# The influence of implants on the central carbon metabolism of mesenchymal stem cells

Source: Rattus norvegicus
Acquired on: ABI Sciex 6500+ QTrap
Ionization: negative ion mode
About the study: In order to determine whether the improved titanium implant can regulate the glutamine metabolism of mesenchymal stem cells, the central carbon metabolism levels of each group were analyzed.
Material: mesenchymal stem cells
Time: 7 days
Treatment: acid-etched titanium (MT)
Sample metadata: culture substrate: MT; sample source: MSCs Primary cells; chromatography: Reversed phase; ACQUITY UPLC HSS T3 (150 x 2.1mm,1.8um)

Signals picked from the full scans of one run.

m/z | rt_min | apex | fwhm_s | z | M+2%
78.900 | 10.67 | 2.0e4 | 6 | - | -
205.900 | 10.67 | 2.0e3 | 5 | - | -
177.900 | 10.69 | 1.0e4 | 5 | - | -
136.800 | 10.84 | 9.3e3 | 8 | - | -
177.800 | 10.95 | 3.0e3 | 3 | - | -
205.900 | 10.97 | 2.0e3 | 4 | - | -
232.300 | 11.08 | 5.3e3 | 5 | - | -
205.900 | 11.14 | 2.3e3 | 11 | - | -
205.900 | 11.17 | 2.3e3 | 11 | - | -
136.800 | 11.23 | 3.3e3 | 2 | - | -
205.900 | 11.23 | 2.3e3 | 2 | - | -
232.300 | 11.28 | 5.8e4 | 5 | - | -
78.900 | 11.29 | 1.7e3 | 8 | - | -
78.900 | 11.51 | 2.0e3 | 3 | - | -
205.900 | 11.54 | 2.3e3 | 7 | - | -
232.300 | 11.65 | 1.7e3 | 4 | - | -
232.300 | 11.81 | 4.0e3 | 2 | - | -
205.900 | 11.82 | 3.0e3 | 3 | - | -
205.900 | 11.90 | 2.0e3 | 2 | - | -
232.300 | 12.01 | 8.0e3 | 6 | - | -
136.800 | 12.25 | 1.7e3 | 4 | - | -
232.300 | 12.30 | 3.7e3 | 2 | - | -
205.900 | 12.43 | 2.3e3 | 3 | - | -
205.900 | 12.59 | 3.7e3 | 2 | - | -
232.300 | 12.85 | 2.3e4 | 5 | - | -
205.900 | 13.04 | 2.8e5 | 6 | - | -
136.800 | 13.18 | 2.3e3 | 7 | - | -
232.300 | 13.32 | 6.6e4 | 6 | - | -
78.900 | 13.50 | 1.3e3 | 2 | - | -
136.800 | 13.84 | 2.0e3 | 4 | - | -
177.800 | 13.93 | 2.3e3 | 4 | - | -
78.900 | 13.94 | 1.7e3 | 2 | - | -
208.300 | 14.12 | 2.3e3 | 2 | - | -
205.900 | 14.16 | 9.3e3 | 3 | - | -
232.900 | 14.17 | 4.0e3 | 2 | - | -
136.800 | 14.25 | 1.7e3 | 3 | - | -
78.900 | 14.25 | 1.3e3 | 3 | - | -
205.900 | 14.26 | 2.7e3 | 2 | - | -
232.300 | 14.27 | 5.0e3 | 5 | - | -
232.300 | 14.46 | 1.8e4 | 3 | - | -
